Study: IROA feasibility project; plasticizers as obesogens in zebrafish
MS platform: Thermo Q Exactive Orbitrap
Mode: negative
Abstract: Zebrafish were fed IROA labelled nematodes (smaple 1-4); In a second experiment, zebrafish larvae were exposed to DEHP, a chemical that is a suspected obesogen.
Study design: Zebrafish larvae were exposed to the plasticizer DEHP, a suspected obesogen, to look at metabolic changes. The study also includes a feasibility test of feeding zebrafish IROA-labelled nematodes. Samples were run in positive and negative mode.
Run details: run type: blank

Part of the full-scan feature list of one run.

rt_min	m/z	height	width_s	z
1.77	128.035	3.0e4	4	-
1.77	112.989	2.1e4	2	-
1.78	198.917	1.4e4	2	-
1.78	227.900	1.2e4	4	-
1.78	100.988	7.3e4	3	-
1.78	298.916	2.2e4	3	-
1.78	642.857	1.4e4	1	-
1.79	318.829	1.7e4	2	-
1.79	254.884	1.3e4	6	-
1.80	269.855	1.6e4	2	-
1.80	238.877	2.1e4	2	-
1.80	286.933	1.8e4	4	-
1.82	88.901	6.2e4	4	-
1.82	202.950	1.1e4	8	-
1.83	112.989	1.7e4	2	-
1.83	313.946	1.4e4	2	-
1.84	180.900	1.4e4	3	-
1.85	118.951	1.3e4	1	-
1.86	197.040	4.0e4	3	-
1.86	191.020	1.4e4	2	-
1.86	86.007	1.3e4	7	-
1.86	168.926	1.2e4	3	-
1.87	229.915	1.4e4	9	-
1.88	202.950	1.2e4	2	-
1.88	180.900	1.3e4	2	-
1.89	100.988	7.3e4	12	-
1.89	116.035	1.4e4	19	-
1.90	211.981	1.9e4	8	-
1.90	180.999	1.8e4	1	-
1.90	117.114	1.8e4	1	-
1.90	199.937	1.4e4	5	-
1.90	116.850	1.5e4	2	-
1.91	91.026	1.4e4	6	-
1.92	144.945	1.7e4	2	-
1.92	238.914	1.4e4	5	-
1.92	352.931	1.7e4	4	-
1.93	334.877	1.4e4	4	-
1.93	286.934	1.7e4	3	-
1.93	434.869	1.3e4	2	-
1.93	90.980	1.3e4	5	-
1.94	198.894	2.1e4	2	-
1.94	198.918	1.4e4	1	-
1.95	98.024	2.6e4	15	-
1.95	150.983	1.5e4	3	-
1.95	238.878	2.8e4	6	-
1.95	446.899	1.8e4	1	-
1.95	171.910	1.3e4	1	-
1.95	524.863	1.3e4	12	-
1.96	269.855	1.7e4	1	-
1.97	136.932	1.8e4	2	-
1.97	219.893	2.6e4	4	-
1.97	308.930	2.0e4	2	-
1.97	230.975	1.6e4	3	-
1.97	536.897	1.4e4	3	-
1.97	112.989	1.8e4	3	-
1.98	221.940	2.9e4	5	-
1.98	226.928	2.1e4	1	-
1.98	277.983	1.4e4	2	-
1.98	202.950	1.1e4	4	-
1.98	252.907	1.3e4	3	-
2.00	100.985	2.6e4	2	-
2.01	171.910	1.4e4	2	-
2.01	254.884	1.2e4	25	-
2.01	114.989	1.5e4	2	-
2.02	299.859	1.4e4	4	-
2.02	155.991	1.4e4	1	-
2.02	100.988	7.1e4	1	-
2.02	160.918	2.1e4	5	-
2.02	536.896	1.6e4	1	-
2.02	168.926	1.5e4	2	-
2.03	148.943	1.9e4	5	-
2.03	144.992	1.3e4	1	-
2.03	302.899	1.8e4	4	-
2.03	258.971	1.5e4	2	-
2.04	162.839	1.8e4	2	-
2.04	199.937	1.3e4	1	-
2.05	100.988	6.5e4	2	-
2.05	206.972	1.5e4	1	-
2.05	229.963	1.9e4	2	-
2.05	316.947	1.6e4	2	-
2.05	126.944	1.4e4	7	-
2.06	127.999	1.5e4	1	-
2.06	231.932	1.8e4	2	-
2.06	118.951	1.2e4	2	-
2.07	231.978	1.8e4	3	-
2.07	117.115	1.3e4	3	-
2.07	91.026	9.4e3	42	-
2.08	219.948	1.6e4	1	-
2.09	298.916	2.4e4	1	-
2.09	97.004	1.6e4	6	-
2.09	199.937	1.4e4	3	-
2.11	127.999	1.4e4	2	-
2.11	212.966	1.4e4	2	-
2.11	116.949	1.4e4	4	-
2.11	100.988	7.9e4	6	-
2.11	136.932	2.0e4	1	-
2.12	263.939	1.9e4	2	-
2.12	84.009	3.7e4	38	-
2.12	114.984	1.3e4	3	-
2.13	238.877	2.5e4	3	-
2.13	154.946	1.3e4	3	-
2.13	299.859	1.3e4	1	-
2.13	116.950	1.2e4	2	-
2.14	524.863	1.2e4	4	-
2.14	344.880	1.7e4	2	-
2.15	157.979	2.0e4	2	-
2.15	378.919	1.3e4	4	-
2.15	91.995	1.2e4	8	-
2.16	121.030	2.3e4	10	-
2.16	358.948	1.4e4	2	-
2.17	258.971	1.9e4	2	-
2.17	126.944	1.4e4	4	-
2.17	299.859	1.2e4	2	-
2.17	302.899	2.0e4	8	-
2.18	642.857	1.5e4	2	-
2.18	141.030	8.7e3	8	-
2.18	229.916	1.3e4	2	-
2.19	91.093	1.4e4	1	-
2.19	117.114	1.7e4	1	-
2.19	146.966	9.0e3	3	-
2.20	116.850	1.5e4	1	-
2.20	117.015	1.4e4	4	-
2.20	102.948	1.6e4	2	-
2.20	334.877	1.5e4	1	-
2.21	100.988	7.3e4	4	-
2.21	129.976	1.2e4	5	-
2.21	196.941	1.8e4	4	-
2.22	160.842	1.8e4	2	-
2.22	199.936	1.5e4	2	-
2.22	215.994	1.3e4	5	-
2.23	92.007	7.0e4	98	-
2.24	82.971	1.5e4	2	-
2.24	208.938	9.8e3	19	-
2.24	524.864	1.4e4	5	-
2.24	128.959	1.2e4	13	-
2.24	117.019	2.5e4	3	-
2.25	178.884	1.6e4	3	-
2.25	103.999	1.4e4	2	-
2.26	308.915	2.0e4	3	-
2.26	290.933	1.9e4	2	-
2.26	230.975	1.8e4	3	-
2.26	100.988	7.4e4	2	-
2.26	112.004	1.5e4	3	-
2.27	180.900	1.3e4	3	-
2.28	231.978	1.9e4	4	-
2.29	117.115	1.4e4	1	-
2.29	202.950	1.1e4	10	-
2.29	146.966	1.0e4	2	-
2.30	100.988	6.7e4	3	-
2.31	286.934	2.0e4	1	-
2.31	113.035	1.4e4	2	-
2.32	269.854	1.4e4	1	-
2.33	88.902	8.2e4	1	-
2.33	112.989	1.8e4	1	-
2.33	140.980	1.4e4	2	-
2.33	117.016	1.1e4	7	-
2.34	154.946	1.4e4	3	-
2.35	144.945	1.9e4	5	-
2.35	78.958	2.6e4	4	-
2.35	211.981	2.0e4	1	-
2.35	117.114	1.6e4	1	-
2.35	150.983	1.4e4	8	-
2.35	118.951	1.4e4	1	-
2.36	116.850	1.4e4	3	-
2.36	330.922	2.1e4	2	-
2.37	170.921	1.5e4	2	-
2.37	302.899	1.8e4	2	-
2.37	199.937	1.3e4	1	-
2.37	116.035	1.3e4	8	-
2.38	219.893	2.6e4	1	-
2.38	102.020	2.1e4	3	-
2.38	231.978	1.9e4	2	-
2.39	203.983	1.7e4	1	-
2.39	116.949	1.4e4	7	-
2.39	262.893	1.4e4	2	-
2.39	434.869	8.7e3	10	-
2.39	103.999	1.5e4	2	-
2.40	136.932	1.9e4	4	-
2.40	144.992	1.5e4	4	-
2.40	242.907	1.4e4	2	-
2.41	119.947	1.2e4	4	-
2.41	352.931	1.8e4	2	-
2.42	231.955	1.4e4	2	-
2.43	117.019	1.7e4	2	-
2.43	310.917	1.7e4	11	-
2.43	117.114	1.5e4	1	-
2.43	116.850	1.2e4	2	-
2.43	258.971	1.6e4	1	-
2.43	99.019	1.3e4	2	-
2.44	100.988	7.3e4	7	-
2.44	322.898	5.2e4	284	-
2.44	231.932	1.7e4	2	-
2.44	198.917	1.5e4	2	-
2.45	238.878	2.1e4	3	-
2.45	94.980	1.6e4	4	-
2.46	254.884	1.6e4	2	-
2.46	202.950	1.2e4	2	-
2.47	100.988	6.6e4	1	-
2.47	263.939	2.1e4	3	-
2.47	117.114	1.9e4	2	-
